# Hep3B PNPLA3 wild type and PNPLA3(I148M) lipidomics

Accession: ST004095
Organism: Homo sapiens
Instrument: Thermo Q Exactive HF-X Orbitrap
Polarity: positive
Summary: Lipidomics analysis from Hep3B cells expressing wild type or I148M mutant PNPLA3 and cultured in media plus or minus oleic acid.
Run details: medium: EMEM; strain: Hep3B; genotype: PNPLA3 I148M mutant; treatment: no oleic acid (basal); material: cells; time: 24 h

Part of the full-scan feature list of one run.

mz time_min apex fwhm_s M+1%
245.2261 21.77 3.8e6 5 -
313.2884 21.77 3.5e6 6 35
205.1948 21.77 3.1e6 4 -
651.6065 21.77 3.1e6 6 -
230.1982 21.77 2.2e6 5 -
386.3773 21.77 2.1e6 5 -
285.2573 21.77 2.1e6 6 -
235.2418 21.77 2.0e6 5 -
219.7604 21.77 2.0e6 4 -
271.2416 21.77 1.7e6 5 -
207.2106 21.77 1.4e6 6 -
241.1948 21.77 1.3e6 4 -
367.3353 21.77 1.1e6 5 -
644.4940 21.77 9.4e5 121 -
628.4991 21.77 9.0e5 48 -
1060.9278 21.77 8.4e5 6 -
1597.4816 21.77 7.9e5 4 -
743.6401 21.77 7.5e5 13 -
371.4333 21.79 4.9e6 6 -
367.2865 21.79 4.6e6 6 -
673.5876 21.79 3.0e6 5 45
218.9777 21.79 2.2e6 5 -
218.8662 21.79 1.6e6 4 63
219.0892 21.79 1.6e6 4 -
951.8339 21.79 1.5e6 4 65
368.2804 21.79 1.5e6 6 -
372.4456 21.79 1.3e6 6 -
1324.1830 21.80 3.4e6 4 130
647.5969 21.80 1.2e6 6 -
1034.9101 21.82 3.7e6 9 82
996.8953 21.82 1.1e6 4 -
273.1846 21.82 1.0e6 41 -
824.7684 21.82 9.9e5 8 -
394.3522 21.82 8.7e5 38 -
1062.9411 21.83 5.1e6 5 104
998.9103 21.83 4.2e6 5 74
1276.1918 21.83 3.3e6 4 93
1951.8689 21.83 3.3e6 8 -
1333.2453 21.83 2.6e6 4 76
925.8180 21.83 1.6e6 5 -
1300.2614 21.85 6.1e6 4 85
724.6043 21.85 2.9e6 129 -
1925.8579 21.85 2.3e6 4 109
1028.9137 21.85 7.1e5 6 -
213.0857 21.85 6.9e5 6 -
853.8042 21.85 6.8e5 6 -
256.2631 21.85 6.7e5 11 -
663.4530 21.86 4.1e6 51 -
571.4603 21.86 7.3e5 6 -
1897.7427 21.88 5.8e6 4 77
1896.7717 21.88 5.3e6 4 -
210.3058 21.88 4.9e6 4 -
210.4173 21.88 3.4e6 4 -
1272.1540 21.88 3.4e6 6 113
210.1944 21.88 3.1e6 4 50
993.9355 21.88 2.8e6 5 86
301.2885 21.88 2.8e6 5 -
210.3123 21.88 2.3e6 4 -
210.4237 21.88 1.5e6 4 -
210.2007 21.88 1.4e6 4 -
1291.2110 21.88 1.3e6 5 -
760.6723 21.88 1.2e6 14 -
1034.9698 21.88 1.0e6 4 -
738.6979 21.88 9.9e5 5 -
249.2574 21.88 8.3e5 9 -
210.6406 21.88 8.1e5 4 -
724.5154 21.88 6.9e5 6 -
1931.8181 21.89 7.1e6 4 122
729.6592 21.89 2.9e6 192 56
625.5915 21.89 8.3e5 4 -
751.6358 21.91 4.4e6 4 53
664.4566 21.91 2.1e6 18 -
680.4796 21.91 1.8e6 17 -
1995.8474 21.91 1.3e6 8 130
864.8377 21.91 1.0e6 7 68
1008.8948 21.92 6.8e6 5 71
1290.2097 21.92 1.6e6 5 -
1475.3274 21.92 1.6e6 4 -
1282.2203 21.92 1.4e6 5 -
702.5379 21.92 9.8e5 193 -
1007.8395 21.94 3.5e6 5 69
603.5339 21.94 2.6e6 5 -
214.3611 21.94 2.1e6 9 -
977.9148 21.94 1.7e6 9 -
996.0349 21.94 1.7e6 6 72
978.9006 21.94 1.6e6 5 -
540.4471 21.94 1.2e6 203 -
659.5979 21.94 9.0e5 16 -
981.8234 21.95 7.6e6 5 63
1042.9341 21.95 3.4e6 5 82
1955.7869 21.95 1.6e6 5 157
701.6547 21.95 1.0e6 5 -
681.5955 21.95 8.2e5 12 -
246.7298 21.95 7.8e5 5 -
246.2424 21.95 7.5e5 17 -
686.6573 21.95 7.4e5 9 -
688.5203 21.95 7.4e5 64 -
420.3323 21.95 6.9e5 8 -
577.5184 21.97 7.9e6 5 52
969.6586 21.97 4.3e6 5 -
